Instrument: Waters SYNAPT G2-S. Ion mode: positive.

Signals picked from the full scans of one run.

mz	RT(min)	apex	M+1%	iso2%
951.229	5.69	3.8e2	-	-
836.205	5.69	6.3e2	-	-
909.212	5.70	8.2e2	-	-
1024.243	5.70	5.4e2	102	-
1098.256	5.70	5.3e2	58	-
1097.288	5.70	4.3e2	-	-
800.203	5.71	5.1e2	-	-
1096.279	5.71	6.8e2	-	-
1056.255	5.72	5.7e2	-	-
612.149	5.72	6.2e2	-	-
1131.259	5.72	4.9e2	-	-
1128.269	5.73	5.6e2	-	-
836.194	5.73	5.5e2	41	-
910.216	5.73	5.0e2	-	-
411.094	5.74	4.8e2	-	-
1057.249	5.74	6.0e2	-	-
1171.294	5.74	4.9e2	-	-
334.323	5.76	7.5e2	-	-
1098.268	5.76	5.7e2	-	-
346.171	5.76	3.7e2	-	-
1170.272	5.76	4.7e2	-	-
250.070	5.76	3.6e2	-	-
1024.243	5.77	4.0e2	-	-
910.221	5.77	3.6e2	-	-
1098.280	5.77	5.5e2	-	-
284.321	5.77	7.8e2	-	-
236.051	5.77	4.1e2	-	-
836.197	5.78	5.0e2	-	-
751.196	5.78	4.7e2	-	-
279.084	5.78	3.7e2	-	-
152.115	5.79	3.8e2	-	-
1169.284	5.79	5.4e2	-	-
1128.254	5.79	3.9e2	-	-
907.223	5.79	8.4e2	-	-
876.232	5.79	3.8e2	-	-
1055.236	5.80	6.6e2	-	-
1054.259	5.80	6.1e2	-	-
237.051	5.80	4.8e2	-	-
1130.262	5.80	4.4e2	100	-
1057.242	5.80	6.0e2	-	-
133.029	5.80	4.7e2	-	-
687.175	5.80	4.4e2	-	-
835.208	5.81	7.0e2	-	-
1023.240	5.81	6.4e2	-	-
1099.263	5.86	4.0e2	38	-
875.234	5.87	6.6e2	-	-
951.237	5.87	4.3e2	-	-
230.242	5.87	4.1e2	-	-
236.054	5.88	8.4e2	-	-
1024.265	5.88	7.1e2	-	-
265.042	5.88	6.2e2	-	-
349.101	5.88	4.5e2	-	-
411.096	5.88	4.9e2	-	-
1128.262	5.88	5.8e2	110	-
486.477	5.89	6.4e2	-	-
1130.256	5.89	6.9e2	-	-
455.102	5.89	3.8e2	-	-
1023.266	5.89	4.7e2	-	-
1170.293	5.89	4.6e2	-	-
762.183	5.90	6.1e2	-	-
876.222	5.90	6.1e2	52	26
1055.258	5.90	5.7e2	-	-
1170.276	5.90	4.5e2	-	-
104.999	5.90	3.9e2	-	-
242.276	5.91	3.9e2	-	-
800.211	5.92	5.8e2	-	-
1056.237	5.93	7.6e2	-	-
1022.242	5.94	4.5e2	-	-
1097.281	5.94	5.5e2	-	-
1058.237	5.94	4.8e2	-	-
1131.254	5.94	4.2e2	-	-
250.072	5.94	4.2e2	-	-
361.081	5.94	5.5e2	-	-
336.083	5.94	4.8e2	-	-
550.598	5.94	4.2e2	-	-
951.235	5.94	3.9e2	-	-
761.173	5.94	3.8e2	-	-
1169.293	5.95	4.4e2	-	-
459.456	5.95	4.1e2	-	-
1129.263	5.95	6.3e2	-	-
263.097	5.95	5.8e2	31	-
710.171	5.95	4.1e2	-	-
1057.248	5.96	5.9e2	-	-
801.214	5.96	5.0e2	59	-
349.098	5.96	4.0e2	-	-
214.247	5.96	6.3e2	-	-
1096.283	5.96	4.6e2	-	-
163.039	5.96	4.4e2	-	-
1025.249	5.96	4.0e2	28	-
182.185	5.97	8.2e2	22	-
950.226	5.98	6.0e2	-	-
1172.282	6.01	4.0e2	-	-
1025.259	6.01	3.8e2	-	-
1056.234	6.02	3.7e2	-	-
688.169	6.02	4.4e2	-	-
835.207	6.03	5.3e2	-	-
909.223	6.03	4.8e2	-	-
1057.255	6.03	4.3e2	-	-
799.209	6.04	7.7e2	-	-
1098.269	6.04	5.4e2	-	-
1170.278	6.04	5.2e2	-	-
801.206	6.04	4.9e2	-	-
1057.243	6.04	4.9e2	-	-
93.000	6.05	6.5e2	-	-
1169.292	6.05	4.5e2	-	-
751.199	6.06	3.6e2	-	-
1169.278	6.06	6.0e2	-	-
909.213	6.06	7.4e2	-	-
1023.264	6.06	6.1e2	-	-
611.157	6.09	8.7e2	-	-
948.257	6.09	4.2e2	-	-
762.175	6.10	4.1e2	-	-
801.216	6.11	5.5e2	-	-
536.145	6.12	5.2e2	-	-
761.195	6.12	4.5e2	-	-
1171.285	6.12	5.7e2	-	-
800.216	6.12	5.1e2	-	-
909.222	6.13	4.9e2	-	-
471.073	6.13	4.4e2	-	-
455.101	6.14	4.2e2	-	-
800.207	6.15	5.1e2	-	-
687.170	6.18	8.3e2	28	13
141.034	6.18	7.5e2	-	-
349.101	6.18	6.8e2	-	-
1130.257	6.18	6.4e2	-	-
459.456	6.19	5.0e2	-	-
1129.259	6.19	4.7e2	-	-
550.604	6.19	4.1e2	-	-
258.273	6.19	4.0e2	-	-
361.082	6.19	5.3e2	23	-
297.138	6.19	4.2e2	-	-
1096.278	6.20	7.7e2	99	-
612.155	6.20	7.0e2	-	-
836.198	6.21	6.9e2	-	-
113.004	6.21	4.6e2	-	-
1170.289	6.21	5.4e2	55	-
906.230	6.21	4.4e2	-	-
910.209	6.21	3.7e2	-	-
950.239	6.22	7.0e2	-	-
800.213	6.22	5.8e2	-	-
163.038	6.22	4.3e2	-	-
801.206	6.22	4.1e2	-	-
263.097	6.22	7.1e2	-	-
1129.271	6.22	5.9e2	-	-
265.042	6.22	5.1e2	-	-
237.050	6.22	4.4e2	-	-
427.067	6.22	3.9e2	-	-
984.230	6.23	4.8e2	-	-
1169.286	6.23	4.2e2	-	-
297.139	6.23	4.1e2	-	-
910.217	6.23	4.0e2	54	-
361.078	6.23	4.0e2	-	-
612.159	6.24	7.2e2	-	-
1099.267	6.24	3.8e2	-	-
119.014	6.24	6.5e2	-	-
801.210	6.24	5.0e2	-	-
537.144	6.24	4.9e2	-	-
1021.261	6.24	7.6e2	-	-
1130.271	6.25	4.2e2	-	-
1055.254	6.26	7.3e2	-	-
346.170	6.27	5.6e2	-	-
762.183	6.27	5.6e2	-	-
874.231	6.27	8.0e2	-	-
1096.269	6.27	7.6e2	-	-
240.261	6.27	6.8e2	-	-
237.051	6.27	4.6e2	-	-
536.137	6.27	4.3e2	-	-
951.237	6.27	4.2e2	-	-
1022.249	6.27	7.1e2	-	-
71.050	6.27	5.5e2	-	-
104.999	6.27	5.4e2	-	-
487.485	6.27	4.4e2	-	-
612.161	6.28	4.4e2	-	-
98.974	6.28	4.2e2	-	-
1057.233	6.29	4.2e2	-	-
910.215	6.36	3.8e2	-	-
1130.259	6.37	5.2e2	-	-
1098.269	6.37	3.8e2	-	-
141.033	6.38	7.5e2	-	-
161.040	6.38	6.4e2	-	-
129.035	6.38	4.4e2	-	-
1056.242	6.39	6.3e2	-	-
1055.257	6.39	5.8e2	-	-
1023.250	6.40	8.5e2	-	-
336.087	6.40	8.0e2	-	-
1058.241	6.40	5.6e2	-	-
537.140	6.41	4.1e2	53	-
950.248	6.41	5.0e2	-	-
1057.242	6.41	4.9e2	-	-
1131.258	6.41	4.1e2	-	-
103.020	6.42	5.4e2	-	-
250.070	6.42	4.5e2	-	-
93.000	6.42	6.3e2	-	-
1169.279	6.42	4.1e2	109	-
875.231	6.42	7.5e2	-	-
361.080	6.42	5.4e2	-	-
835.185	6.44	3.7e2	-	-
762.175	6.44	3.7e2	-	-
349.100	6.44	5.6e2	-	-
163.039	6.44	4.3e2	-	-
297.137	6.44	4.3e2	-	-
800.205	6.45	5.1e2	-	-
107.014	6.45	4.3e2	-	-
983.239	6.45	3.9e2	-	-
1128.263	6.45	4.9e2	-	-
801.209	6.45	4.4e2	-	-
1096.273	6.46	7.0e2	-	-
1095.276	6.46	5.5e2	-	-
1129.268	6.47	3.8e2	-	-
103.020	6.47	5.2e2	-	-
240.262	6.47	4.8e2	-	-
237.051	6.48	5.1e2	-	-
160.041	6.48	4.4e2	-	-
455.100	6.48	4.3e2	-	-
1021.262	6.49	5.7e2	74	-
515.514	6.51	5.7e2	-	-
909.215	6.55	6.6e2	-	-
1095.263	6.55	4.6e2	-	-
762.183	6.55	4.1e2	-	-
949.229	6.55	6.7e2	39	-
1054.252	6.55	5.6e2	-	-
910.207	6.55	5.4e2	-	-
459.459	6.55	4.3e2	-	-
982.229	6.56	7.9e2	-	-
1096.273	6.56	5.2e2	-	-
800.211	6.56	6.2e2	-	-
284.319	6.56	6.0e2	-	-
1058.246	6.56	3.6e2	-	-
364.174	6.58	4.4e2	-	-
297.139	6.58	3.7e2	-	-
1056.245	6.58	7.7e2	-	-
1131.261	6.58	4.2e2	-	-
1055.235	6.59	3.9e2	-	-
1095.271	6.59	6.5e2	-	-
909.204	6.60	3.8e2	-	-
950.238	6.60	5.8e2	46	-
1057.245	6.61	5.2e2	43	-
364.177	6.62	3.7e2	-	-
876.226	6.62	6.4e2	-	-
612.160	6.62	5.2e2	-	-
214.246	6.62	6.6e2	-	-
836.196	6.63	4.0e2	-	-
1128.252	6.63	3.9e2	-	-
909.206	6.63	5.2e2	42	-
1023.265	6.65	4.4e2	-	-
361.080	6.65	5.7e2	-	-
874.224	6.66	8.1e2	-	-
141.034	6.68	7.6e2	-	-
161.048	6.68	3.7e2	-	-
93.000	6.69	6.5e2	-	-
799.200	6.69	5.2e2	-	-
1054.253	6.69	4.2e2	-	-
487.486	6.69	3.7e2	-	-
263.099	6.69	4.7e2	-	-
612.150	6.69	5.7e2	-	-
1095.270	6.69	4.8e2	-	-
762.191	6.69	3.7e2	-	-
214.248	6.70	4.3e2	-	-
982.231	6.70	7.5e2	-	-
836.200	6.70	3.9e2	-	-
687.178	6.71	4.0e2	-	-
983.237	6.72	4.3e2	-	-
1057.250	6.72	5.1e2	-	-
297.137	6.73	4.9e2	-	-
411.095	6.73	6.3e2	-	-
1096.278	6.73	5.1e2	-	-
980.243	6.74	5.5e2	-	-
119.014	6.74	5.3e2	-	-
263.097	6.74	8.2e2	-	-
1128.260	6.74	3.7e2	106	-
981.220	6.74	5.9e2	-	-
950.229	6.77	4.2e2	-	-
909.209	6.78	4.2e2	-	-
1170.287	6.78	3.9e2	93	-
349.100	6.78	5.6e2	-	-
981.243	6.78	5.3e2	-	-
948.254	6.78	5.2e2	-	-
103.020	6.78	4.6e2	-	-
163.038	6.78	3.6e2	-	-
799.210	6.79	7.8e2	-	-
113.004	6.79	4.8e2	-	-
250.071	6.79	4.3e2	-	-
874.216	6.79	5.2e2	-	-
612.149	6.79	4.2e2	-	-
835.208	6.79	4.0e2	-	-
537.140	6.80	4.4e2	-	-
836.195	6.80	4.2e2	34	-
909.218	6.80	5.9e2	-	-
800.211	6.80	5.4e2	71	-
611.160	6.81	5.4e2	-	-
982.228	6.81	6.9e2	-	-
237.051	6.81	5.7e2	-	-
265.042	6.81	5.6e2	-	-
1095.274	6.81	4.7e2	-	-
687.175	6.82	4.2e2	-	-
161.040	6.82	7.5e2	-	-
981.218	6.85	3.6e2	-	-
1055.253	6.85	5.6e2	-	-
612.160	6.85	5.3e2	-	-
1097.276	6.85	4.8e2	-	-
876.227	6.86	4.0e2	-	-
687.168	6.86	6.0e2	-	-
1021.265	6.87	4.9e2	-	-
240.261	6.87	4.4e2	-	-
1057.244	6.87	4.2e2	-	-
486.479	6.87	6.4e2	-	-
761.192	6.87	4.4e2	77	34
349.101	6.89	5.6e2	-	-
1055.246	6.90	7.1e2	-	-
948.252	6.90	4.4e2	-	-
1023.263	6.91	4.4e2	-	-
119.015	6.91	3.8e2	-	-
161.040	6.91	6.9e2	-	-
103.020	6.91	6.4e2	-	-
427.066	6.91	3.9e2	-	-
833.213	6.92	5.3e2	-	-
1056.244	6.92	5.4e2	-	-
612.156	6.93	5.7e2	-	-
980.244	6.93	4.0e2	-	-
1022.260	6.93	8.4e2	-	-
284.322	6.93	7.5e2	-	-
1096.270	6.93	4.4e2	-	-
297.137	6.93	4.2e2	-	-
611.158	6.94	7.2e2	-	-
687.169	6.94	5.3e2	-	-
873.232	6.94	4.6e2	-	-
983.229	6.94	4.5e2	-	-
471.072	6.94	3.6e2	-	-
949.231	6.94	7.0e2	-	-
1095.276	6.94	4.2e2	-	-
874.225	6.95	7.3e2	-	-
801.207	6.95	4.0e2	-	-
361.080	6.95	6.3e2	30	-
71.049	6.95	5.5e2	-	-
115.019	6.96	7.5e2	-	-
982.217	6.96	6.8e2	-	-
113.004	6.96	6.7e2	-	-
161.044	6.96	4.4e2	-	-
949.241	6.96	8.4e2	-	-
163.039	6.96	4.1e2	-	-
981.235	6.96	8.2e2	-	-
1023.262	6.96	5.6e2	-	-
799.216	6.96	4.0e2	-	-
133.029	6.97	6.4e2	-	-
538.143	6.97	4.4e2	-	-
1095.272	6.97	4.5e2	-	-
1021.262	7.00	5.7e2	-	-
536.146	7.00	3.6e2	-	-
536.142	7.03	5.9e2	-	-
907.204	7.03	4.7e2	-	-
250.070	7.03	3.9e2	-	-
875.230	7.04	7.3e2	-	-
950.243	7.04	4.4e2	62	-
1054.247	7.05	5.9e2	-	-
1024.258	7.05	4.5e2	58	-
1022.244	7.05	4.4e2	-	-
427.066	7.05	5.4e2	-	-
762.184	7.05	5.2e2	-	-
983.233	7.05	5.1e2	-	-
834.212	7.05	4.2e2	-	-
910.216	7.05	4.0e2	-	-
799.207	7.05	3.9e2	-	-
612.148	7.06	4.1e2	50	-
550.604	7.06	4.0e2	-	-
447.115	7.06	4.2e2	-	-
297.138	7.07	6.1e2	-	-
875.211	7.07	4.1e2	-	-
874.232	7.07	6.2e2	-	-
411.095	7.07	6.2e2	-	-
515.516	7.07	4.9e2	-	-
240.262	7.07	4.3e2	-	-
982.241	7.07	4.1e2	-	-
141.034	7.08	7.4e2	-	-
1096.276	7.08	5.3e2	-	-
1023.263	7.08	4.5e2	-	-
800.207	7.08	4.2e2	-	-
252.029	7.08	3.9e2	-	-
836.200	7.08	3.8e2	-	-
947.255	7.08	4.2e2	-	-
980.237	7.08	7.7e2	-	-
1055.241	7.08	4.9e2	-	-
119.014	7.09	7.3e2	-	-
909.218	7.09	6.1e2	-	-
1057.240	7.09	5.6e2	51	-
801.210	7.09	4.3e2	-	-
459.452	7.09	3.7e2	-	-
874.224	7.10	7.7e2	-	-
536.142	7.10	4.5e2	-	-
1024.246	7.10	3.9e2	-	-
161.041	7.10	7.6e2	-	-
354.156	7.10	4.8e2	-	-
947.229	7.10	3.9e2	-	-
459.457	7.11	4.1e2	-	-
1097.268	7.12	4.2e2	-	-
336.087	7.12	8.6e2	-	-
687.168	7.12	6.5e2	35	-
983.233	7.12	4.8e2	-	-
455.099	7.13	6.0e2	-	-
1023.261	7.14	6.3e2	55	-
834.214	7.14	3.7e2	-	-
